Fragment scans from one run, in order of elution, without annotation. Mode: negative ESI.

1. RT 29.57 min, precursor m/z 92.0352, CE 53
mz,intensity
50.3524,19
54.6093,17
58.8400,23
60.3634,22
67.1207,22
78.7695,22
79.5961,24
84.1558,22
92.0353,100

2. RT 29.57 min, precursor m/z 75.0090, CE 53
mz,intensity
69.6467,46
75.0090,100

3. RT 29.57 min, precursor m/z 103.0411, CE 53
mz,intensity
57.0344,68
59.0137,84
62.0031,66
103.0418,100

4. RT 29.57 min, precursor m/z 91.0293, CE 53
mz,intensity
57.6761,63
91.0294,100

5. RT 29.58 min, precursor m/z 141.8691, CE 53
mz,intensity
52.4172,97
57.0670,87
58.4180,93
66.8677,100
98.7364,94

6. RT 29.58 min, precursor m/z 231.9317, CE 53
mz,intensity
53.0058,68
59.2315,68
67.3359,73
75.6726,74
166.6590,90
171.9576,100
185.4744,94
206.2464,80
224.4463,79

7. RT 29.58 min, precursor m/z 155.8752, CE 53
mz,intensity
50.5458,41
51.7955,38
57.9755,100
64.6701,42
96.5649,50
98.8371,50
112.3029,53

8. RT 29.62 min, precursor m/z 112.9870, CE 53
mz,intensity
52.7742,13
53.8932,13
68.9958,100
70.2170,11
85.4362,11
91.9159,13
102.5146,13

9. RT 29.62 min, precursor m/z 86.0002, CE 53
mz,intensity
51.7669,24
53.3777,21
59.3588,22
86.0001,100

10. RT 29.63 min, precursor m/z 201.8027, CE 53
mz,intensity
58.9239,100
91.0940,91
100.8544,87
150.1129,94
164.1313,88

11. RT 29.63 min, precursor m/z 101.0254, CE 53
mz,intensity
53.9851,78
54.0512,100
63.9903,100

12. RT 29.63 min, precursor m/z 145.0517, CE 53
mz,intensity
50.7471,72
53.7538,73
55.6336,72
57.6176,69
73.3028,77
73.6721,73
80.0291,78
84.4120,76
86.9160,100
129.6158,72
134.6556,92
137.9368,81
138.3867,73
141.1981,92

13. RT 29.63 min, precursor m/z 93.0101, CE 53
mz,intensity
66.0038,74
73.0666,71
81.0256,74
93.0102,100

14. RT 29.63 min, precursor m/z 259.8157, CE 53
mz,intensity
68.9964,86
110.0129,82
129.0284,93
249.7628,100

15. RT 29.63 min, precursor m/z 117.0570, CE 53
mz,intensity
66.0507,37
91.9753,44
99.9269,100

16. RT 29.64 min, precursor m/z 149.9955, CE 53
mz,intensity
51.4037,69
55.4692,82
66.9914,86
69.4048,75
93.5384,88
123.0890,86
142.5359,100
143.1020,90

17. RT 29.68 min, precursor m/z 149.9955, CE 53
mz,intensity
51.9245,53
52.5852,54
55.1426,54
59.6476,62
143.3313,71
149.9960,100

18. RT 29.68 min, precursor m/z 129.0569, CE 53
mz,intensity
51.6578,44
66.0233,50
68.1531,48
77.8156,48
84.9435,100
98.6520,54

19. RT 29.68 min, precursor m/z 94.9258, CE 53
mz,intensity
55.9249,100
63.9637,79
65.0581,82

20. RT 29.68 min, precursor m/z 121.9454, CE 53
mz,intensity
51.2160,16
51.3445,14
56.4867,14
61.9883,100
65.9303,15
73.7342,16
86.4586,15
107.0261,15

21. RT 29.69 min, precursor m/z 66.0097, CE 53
mz,intensity
63.8489,5
66.0097,100

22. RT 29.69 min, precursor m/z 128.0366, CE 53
mz,intensity
54.8989,92
61.0182,93
121.1493,100
125.1417,97

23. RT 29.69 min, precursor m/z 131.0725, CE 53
mz,intensity
72.2681,93
87.7368,100
111.1856,95

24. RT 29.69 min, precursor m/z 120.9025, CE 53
mz,intensity
52.1470,92
54.6272,89
63.4514,100

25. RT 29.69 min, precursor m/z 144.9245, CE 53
mz,intensity
57.0554,72
59.5935,90
61.1032,75
61.6023,72
62.1524,70
62.5875,74
67.8044,84
67.8896,81
91.2117,79
110.9133,100

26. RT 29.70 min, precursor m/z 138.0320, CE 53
mz,intensity
51.3817,75
55.7636,89
56.1952,86
90.9018,100
124.2459,100

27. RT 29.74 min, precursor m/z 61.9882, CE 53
mz,intensity
61.9883,100

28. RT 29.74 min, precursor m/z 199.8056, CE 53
mz,intensity
82.1105,50
162.8406,47
164.1431,50
164.8368,100
199.8058,59

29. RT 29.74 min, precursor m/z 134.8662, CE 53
mz,intensity
81.0701,37
91.9753,51
107.9391,36
134.8671,100

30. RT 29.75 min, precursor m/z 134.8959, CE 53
mz,intensity
55.0890,82
61.4717,80
62.9110,76
67.2873,81
98.2064,86
134.8952,100

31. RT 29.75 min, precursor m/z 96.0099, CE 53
mz,intensity
67.8612,67
68.0141,100
71.1844,54
74.4756,60
84.0291,58
86.1339,60
87.3994,68
90.3124,70
93.1293,64

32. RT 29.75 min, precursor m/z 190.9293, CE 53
mz,intensity
50.3998,82
56.2135,83
56.7923,71
61.8935,100
64.6410,72
75.7468,85
179.4911,99

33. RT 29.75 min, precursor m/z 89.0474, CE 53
mz,intensity
71.0139,100
87.0094,70

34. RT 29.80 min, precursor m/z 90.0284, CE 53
mz,intensity
52.4194,12
52.8295,11
53.5744,11
53.6525,10
54.9166,14
55.0340,12
90.0286,100

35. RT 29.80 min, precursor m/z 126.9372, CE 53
mz,intensity
51.4059,23
53.6649,26
59.5305,23
77.4224,25
82.9464,100
83.0000,28
91.9748,31

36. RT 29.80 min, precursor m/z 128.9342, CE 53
mz,intensity
60.9709,87
62.0598,76
65.9132,76
68.9298,77
69.0092,82
80.0353,76
81.0370,94
84.9433,93
88.0256,89
97.0725,80
97.9594,90
105.1385,91
108.9753,85
122.0904,100

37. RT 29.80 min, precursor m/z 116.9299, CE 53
mz,intensity
73.0298,15
88.8870,17
99.9267,100
116.9301,86

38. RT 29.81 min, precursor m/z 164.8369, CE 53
mz,intensity
69.9995,86
85.8896,82
91.9760,100
140.0867,89

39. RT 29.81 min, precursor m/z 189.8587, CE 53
mz,intensity
55.8932,61
61.9883,86
94.8588,62
143.8671,100
150.0029,73
161.8772,73

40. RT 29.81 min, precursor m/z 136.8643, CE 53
mz,intensity
50.3480,80
57.0793,83
57.0964,70
60.2909,86
62.3664,74
66.1711,69
69.8135,77
111.7393,100

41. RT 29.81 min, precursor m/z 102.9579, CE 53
mz,intensity
51.5662,99
72.2595,85
82.5352,100

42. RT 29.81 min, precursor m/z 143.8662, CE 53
mz,intensity
54.4252,94
62.7002,100
66.1895,83
71.5257,88

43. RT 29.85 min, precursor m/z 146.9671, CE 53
mz,intensity
53.4526,2
53.6031,2
56.4584,3
61.9882,100
68.5561,3
77.5565,3
89.0248,3
94.2109,4
95.8471,3
97.4591,3
102.1542,3
103.0999,3
104.4826,3

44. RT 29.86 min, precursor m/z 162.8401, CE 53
mz,intensity
53.4268,15
59.6876,17
68.0670,17
69.6772,16
73.7285,16
75.8172,16
79.9818,18
87.3057,16
104.6749,18
126.6142,17
143.3144,18
162.8400,100

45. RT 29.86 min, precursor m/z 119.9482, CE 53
mz,intensity
61.6587,6
61.9883,100
66.5284,6
104.4721,6

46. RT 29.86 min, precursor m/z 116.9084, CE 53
mz,intensity
52.7001,14
54.3934,13
54.6781,18
69.8623,15
70.3092,18
74.4928,15
78.6713,20
95.6704,18
99.9268,100

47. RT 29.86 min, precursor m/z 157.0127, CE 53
mz,intensity
67.0188,86
72.8988,86
74.9899,76
89.0255,100
128.9066,92

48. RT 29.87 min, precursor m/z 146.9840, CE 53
mz,intensity
50.9912,3
56.8260,3
56.9162,3
61.9883,100
109.4352,3
117.3844,4
130.3082,3

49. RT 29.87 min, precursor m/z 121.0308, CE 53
mz,intensity
65.9987,77
72.0002,100
79.9557,79
84.9011,91
85.0814,79
92.9219,77
111.1076,87
121.0304,93

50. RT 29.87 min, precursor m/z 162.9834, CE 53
mz,intensity
55.9145,77
70.3305,85
72.6813,70
73.2018,78
75.2968,74
75.4223,72
78.7805,100
84.9067,86
86.6001,77
105.6602,88

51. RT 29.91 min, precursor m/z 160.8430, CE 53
mz,intensity
121.7089,13
130.0970,13
160.8436,100

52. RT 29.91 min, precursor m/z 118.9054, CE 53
mz,intensity
66.0980,100

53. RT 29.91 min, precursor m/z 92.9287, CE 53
mz,intensity
65.0144,100

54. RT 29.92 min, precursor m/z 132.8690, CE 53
mz,intensity
56.9747,37
61.7790,34
63.8296,32
87.7214,34
126.9631,38
132.8693,100

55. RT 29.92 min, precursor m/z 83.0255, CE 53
mz,intensity
51.9509,29
56.6538,27
57.4090,28
83.0257,100

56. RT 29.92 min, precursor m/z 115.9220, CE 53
mz,intensity
52.6200,79
54.2093,86
57.2967,81
59.2891,100
64.2895,93
84.9922,99

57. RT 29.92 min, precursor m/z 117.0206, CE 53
mz,intensity
72.0840,13
73.0297,13
99.9269,100

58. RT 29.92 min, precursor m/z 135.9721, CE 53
mz,intensity
63.2617,75
67.6303,76
85.2127,79
129.3705,100

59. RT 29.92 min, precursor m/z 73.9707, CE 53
mz,intensity
58.8833,100
68.5750,96

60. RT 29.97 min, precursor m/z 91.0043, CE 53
mz,intensity
52.7918,100
54.1835,83

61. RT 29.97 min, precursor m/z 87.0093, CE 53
mz,intensity
57.4620,94
61.7920,100
61.9380,82
65.4999,89
67.6498,82
71.9134,92
82.6045,94

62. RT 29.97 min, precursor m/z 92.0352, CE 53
mz,intensity
55.8669,18
59.1944,22
62.9386,22
63.8010,16
64.4563,19
64.4667,23
77.3875,22
84.2063,23
85.6225,23
89.5896,21
92.0353,100

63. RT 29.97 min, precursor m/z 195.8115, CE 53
mz,intensity
66.8106,16
78.6280,17
160.8435,100
195.8115,57

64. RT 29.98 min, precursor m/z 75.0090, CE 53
mz,intensity
55.9231,75
59.6094,89
70.3925,81
72.1135,87
75.0090,100

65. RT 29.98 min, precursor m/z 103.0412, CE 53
mz,intensity
59.0137,88
69.8791,92
75.8747,80
76.9791,95
95.0480,100

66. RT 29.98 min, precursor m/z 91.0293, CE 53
mz,intensity
55.5251,50
57.4710,66
91.0293,100

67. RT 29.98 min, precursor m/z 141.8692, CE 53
mz,intensity
50.4323,70
55.5486,72
71.6395,87
85.5435,87
91.9727,100
120.2588,95
137.5247,85

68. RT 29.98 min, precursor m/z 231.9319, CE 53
mz,intensity
52.8984,78
56.0783,88
61.9883,100
91.9774,93
95.9759,100

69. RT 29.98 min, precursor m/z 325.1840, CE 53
mz,intensity
91.9733,77
119.0523,56
154.8725,51
167.8345,50
325.1846,100

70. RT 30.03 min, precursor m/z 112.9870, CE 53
mz,intensity
50.1981,15
68.9958,100
71.8453,17

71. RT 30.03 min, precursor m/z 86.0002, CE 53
mz,intensity
86.0001,100

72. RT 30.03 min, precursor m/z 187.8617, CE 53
mz,intensity
61.9883,100
88.9990,35
96.0710,41
102.8847,40
126.9635,48
141.8697,87
159.8785,83

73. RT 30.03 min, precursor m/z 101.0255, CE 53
mz,intensity
50.9285,83
58.8675,100
61.6601,96
92.5432,99

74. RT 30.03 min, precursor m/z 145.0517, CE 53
mz,intensity
65.0640,79
85.7647,88
88.1696,94
91.0072,81
127.4081,100
129.9217,88

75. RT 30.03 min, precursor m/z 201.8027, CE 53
mz,intensity
91.9750,66
104.0405,67
115.0030,68
122.1083,65
164.8372,100

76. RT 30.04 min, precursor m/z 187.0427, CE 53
mz,intensity
91.9870,76
115.0221,100
141.9128,75
179.7950,79

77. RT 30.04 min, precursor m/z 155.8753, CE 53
mz,intensity
51.5968,45
57.9755,100

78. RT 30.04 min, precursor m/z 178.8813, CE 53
mz,intensity
57.5243,79
57.9752,94
58.6994,76
62.2660,90
67.8698,84
103.4612,97
116.2716,94
120.2047,85
174.3498,100

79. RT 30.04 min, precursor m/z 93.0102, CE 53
mz,intensity
65.0144,100
80.1054,33
80.4217,31
93.0105,78

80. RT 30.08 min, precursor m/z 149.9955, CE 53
mz,intensity
63.0048,45
91.0476,44
106.0060,85
149.9955,100

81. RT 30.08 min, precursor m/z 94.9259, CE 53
mz,intensity
54.1417,92
54.4661,85
80.4894,100
85.0176,94
90.2027,95
92.8251,93

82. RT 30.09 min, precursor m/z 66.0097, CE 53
mz,intensity
52.3552,5
55.6532,5
56.8391,5
66.0097,100

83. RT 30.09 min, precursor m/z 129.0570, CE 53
mz,intensity
60.0332,61
64.9402,54
84.9437,100
125.1098,71

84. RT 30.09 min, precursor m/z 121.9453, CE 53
mz,intensity
56.7952,11
61.9882,100
71.5590,13
107.2285,16
109.4602,13
117.4227,15

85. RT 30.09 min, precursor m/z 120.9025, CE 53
mz,intensity
57.5637,100

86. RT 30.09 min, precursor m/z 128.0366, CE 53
mz,intensity
76.5313,83
119.8296,96
128.0378,100

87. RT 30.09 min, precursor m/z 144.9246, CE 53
mz,intensity
50.9453,77
51.1147,65
51.7758,77
52.4956,87
65.7076,78
83.0509,73
104.6618,91
129.0493,88
129.2773,100

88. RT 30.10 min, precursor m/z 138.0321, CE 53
mz,intensity
51.0078,68
51.2098,73
53.5480,72
54.6457,70
78.2370,78
85.5457,100
135.2753,82

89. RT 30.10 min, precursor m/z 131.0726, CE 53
mz,intensity
58.1677,82
75.8643,96
77.2405,98
83.6884,94
95.2147,100

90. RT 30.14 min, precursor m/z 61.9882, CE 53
mz,intensity
61.9883,100

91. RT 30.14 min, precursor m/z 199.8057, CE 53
mz,intensity
65.9633,58
69.3154,67
70.8189,70
80.5256,61
84.7007,100
109.5393,80
128.4410,70
164.8362,100
181.4824,79
187.6408,72

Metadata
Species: Rattus norvegicus
Mass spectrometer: Thermo Q Exactive Orbitrap
Material: serum
Time: 3 weeks treatment
Treatment: vehicle (saline)
Health: chronic social isolation (depression model)
Sample: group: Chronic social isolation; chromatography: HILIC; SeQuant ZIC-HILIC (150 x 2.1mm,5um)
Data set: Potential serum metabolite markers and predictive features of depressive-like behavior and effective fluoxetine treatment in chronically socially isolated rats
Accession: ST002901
